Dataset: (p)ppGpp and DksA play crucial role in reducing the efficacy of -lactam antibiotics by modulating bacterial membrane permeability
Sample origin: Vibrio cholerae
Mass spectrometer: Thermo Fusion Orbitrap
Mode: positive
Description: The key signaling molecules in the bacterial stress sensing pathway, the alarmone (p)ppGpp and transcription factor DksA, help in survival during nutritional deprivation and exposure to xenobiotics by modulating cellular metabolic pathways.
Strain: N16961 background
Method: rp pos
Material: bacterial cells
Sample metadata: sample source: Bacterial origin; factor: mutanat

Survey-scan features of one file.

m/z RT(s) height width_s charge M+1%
187.1693 192 5.0e3 76 - -
285.2425 192 4.8e3 50 - -
469.0990 192 4.6e3 21 - -
359.3157 192 4.5e3 30 - -
390.1108 194 1.9e4 190 - -
183.1744 194 1.4e4 298 - -
199.1329 194 5.8e3 147 - -
131.1068 194 5.6e3 136 - -
239.1490 194 4.4e3 19 - -
167.1431 196 1.4e4 573 - -
108.0809 196 8.1e3 237 - -
70.0653 196 4.8e3 34 - -
375.1016 196 4.8e3 48 - -
91.0544 196 3.3e3 16 - -
298.0820 197 2.5e4 200 - -
99.1170 197 1.7e4 296 - -
127.0754 197 1.7e4 204 - -
127.0503 197 1.0e4 9 - -
431.0682 197 6.7e3 184 - -
272.2667 197 4.1e3 14 - -
251.2370 197 4.1e3 11 - -
141.0547 197 3.4e3 27 - -
183.1015 199 8.9e3 19 - -
208.1777 199 6.1e3 122 - -
194.1621 199 5.2e3 41 - -
161.1173 199 5.1e3 99 - -
241.2527 199 4.8e3 11 - -
217.1587 199 4.4e3 19 - -
95.0493 199 4.3e3 14 - -
405.0097 199 3.6e3 27 - -
111.0234 201 1.9e4 188 - -
167.1066 201 1.2e4 12 - -
139.1482 201 1.0e4 198 - -
161.0961 201 5.9e3 172 - -
172.1414 201 4.7e3 96 - -
313.2140 201 4.6e3 32 - -
150.0059 201 3.5e3 41 - -
129.0546 203 2.4e4 7 - -
215.1390 203 1.6e4 7 - -
115.0390 203 7.4e3 48 - -
177.0071 203 3.8e3 11 - -
226.0602 203 2.8e3 21 - -
79.0544 205 9.0e3 209 - -
223.1604 205 5.3e3 43 - -
143.9969 205 4.9e3 37 - -
362.1387 205 4.9e3 25 - -
222.1126 205 4.7e3 32 - -
272.2302 205 3.4e3 14 - -
259.1653 206 1.6e4 9 - -
375.0952 206 1.6e4 172 - -
331.2844 206 1.0e4 213 - -
248.9674 206 8.3e3 131 - -
213.1486 206 6.3e3 58 - -
449.1217 206 6.2e3 103 - -
181.0860 206 4.4e3 25 - -
362.9854 206 3.7e3 16 - -
259.0925 208 1.5e4 11 - -
162.9914 208 1.5e4 28 - -
178.9638 208 6.0e3 174 - -
376.2597 208 5.1e3 18 - -
136.1203 208 4.0e3 50 - -
164.9796 208 3.0e3 16 - -
156.1465 210 6.4e3 298 - -
359.3157 210 5.2e3 32 - -
96.0890 210 4.4e3 32 - -
267.2320 210 4.3e3 11 - -
143.0339 210 4.1e3 32 - -
152.0165 210 3.4e3 16 - -
181.1587 212 1.2e4 434 - -
77.0599 212 1.1e4 172 - -
334.1610 212 9.1e3 7 - -
346.1610 212 8.1e3 9 - -
137.0598 212 7.4e3 147 - -
247.2269 212 6.2e3 205 - -
177.1274 212 4.8e3 35 - -
88.0395 212 4.5e3 11 - -
211.1329 212 4.0e3 28 - -
138.0550 212 3.8e3 11 - -
175.1110 212 3.3e3 19 - -
193.1223 213 5.3e3 71 - -
189.1122 213 5.0e3 19 - -
201.1122 213 4.1e3 37 - -
153.0543 213 4.0e3 12 - -
152.9692 213 3.8e3 12 - -
139.0182 215 1.9e4 301 - -
463.1309 215 1.6e4 360 - -
680.1102 215 7.9e3 39 - -
243.2319 215 6.0e3 376 - -
197.1165 215 4.0e3 25 - -
179.1064 215 3.8e3 18 - -
137.0296 215 3.6e3 16 - -
257.2111 215 3.5e3 43 - -
207.2108 217 4.8e3 46 - -
159.1128 217 4.2e3 12 - -
183.1015 219 1.1e4 37 - -
117.0547 219 5.7e3 97 - -
241.9541 219 4.4e3 44 - -
241.2050 219 4.3e3 25 - -
129.0660 219 4.0e3 21 - -
284.9286 219 3.9e3 16 - -
321.3194 219 3.9e3 27 - -
453.2142 221 1.1e4 7 - -
235.2462 221 1.1e4 158 - -
237.1838 221 5.7e3 58 - -
80.9480 221 4.2e3 25 - -
112.0758 221 4.0e3 12 - -
112.0839 221 4.0e3 14 - -
279.2724 221 3.8e3 48 - -
234.0973 222 2.7e4 30 - -
279.0646 222 1.4e4 7 - -
161.9696 222 5.8e3 163 - -
702.0921 222 5.1e3 12 - -
102.1279 222 4.5e3 37 - -
280.0967 222 4.1e3 35 - -
231.0176 224 2.7e4 7 - -
136.0618 224 2.4e4 11 - -
380.1123 224 1.8e4 7 - -
111.0442 224 1.2e4 89 - -
83.0493 224 5.6e3 87 - -
139.1393 224 3.9e3 14 - -
187.1693 224 3.9e3 11 - -
145.0347 224 3.6e3 14 - -
148.9758 226 3.3e4 23 - -
203.1795 226 8.9e3 62 - -
206.0668 226 3.3e3 23 - -
165.0910 228 3.1e4 19 - -
526.6411 228 2.4e4 16 - -
147.0139 228 8.4e3 96 - -
118.0500 228 7.1e3 80 - -
239.1490 228 4.5e3 19 - -
194.1468 228 3.9e3 21 - -
250.2015 228 3.4e3 11 - -
261.1445 229 2.3e4 7 - -
297.2288 229 2.2e4 7 - -
323.0988 229 9.9e3 9 - -
243.1956 229 5.3e3 18 - -
189.1122 229 4.1e3 11 - -
466.1128 231 1.6e4 14 - -
120.9809 231 1.5e4 23 - -
314.0912 231 1.1e4 7 - -
226.1591 231 5.7e3 37 - -
100.0394 231 4.8e3 50 - -
95.0493 231 4.3e3 18 - -
252.1888 231 4.1e3 12 - -
207.1591 231 3.9e3 30 - -
141.0659 231 3.9e3 27 - -
81.0530 231 3.8e3 43 - -
131.0704 233 8.4e3 23 - -
151.9746 233 4.0e3 27 - -
285.0961 235 2.8e4 5 - -
527.1427 235 9.2e3 12 - -
428.3816 235 4.1e3 12 - -
464.1307 235 4.0e3 14 - -
179.1795 235 3.9e3 19 - -
175.1115 235 3.9e3 14 - -
174.0762 235 3.9e3 14 - -
269.1108 236 1.4e4 7 - -
469.0985 236 5.3e3 21 - -
143.9968 236 4.3e3 18 - -
223.0966 236 4.2e3 14 - -
373.0808 236 3.8e3 11 - -
256.1601 238 5.8e3 28 - -
180.1019 238 5.4e3 39 - -
438.1180 238 4.6e3 11 - -
346.0548 240 7.2e3 27 - -
328.1504 240 5.2e3 11 - -
80.9480 240 4.7e3 12 - -
103.9783 240 4.3e3 12 - -
95.0605 240 4.1e3 19 - -
144.1101 240 3.7e3 16 - -
175.1482 240 3.4e3 19 - -
880.1899 242 1.3e4 14 - -
276.1191 242 1.1e4 18 - -
577.6142 242 9.1e3 11 - -
259.2268 242 8.4e3 12 - -
383.1677 242 5.3e3 19 - -
163.0390 242 5.2e3 96 - -
313.2140 242 4.9e3 46 - -
137.0296 242 4.6e3 14 - -
165.0910 244 3.0e4 12 - -
162.9914 244 2.6e4 43 - -
391.1091 244 1.7e4 11 - -
169.0496 244 1.7e4 5 - -
605.6757 244 1.1e4 14 2 49
241.1799 244 6.3e3 14 - -
210.1125 244 5.1e3 34 - -
225.1487 244 4.6e3 69 - -
173.0785 245 2.7e4 7 - -
334.1610 245 2.4e4 5 - -
268.1041 245 2.3e4 7 - -
139.0754 245 1.9e4 259 - -
167.1067 245 1.4e4 97 - -
524.0923 245 1.0e4 9 - -
151.0966 245 8.9e3 106 - -
164.9799 245 4.0e3 30 - -
81.0449 245 3.8e3 25 - -
297.2789 245 3.5e3 9 - -
189.1121 245 3.4e3 11 - -
138.0551 245 3.1e3 12 - -
502.1103 247 2.1e4 12 - -
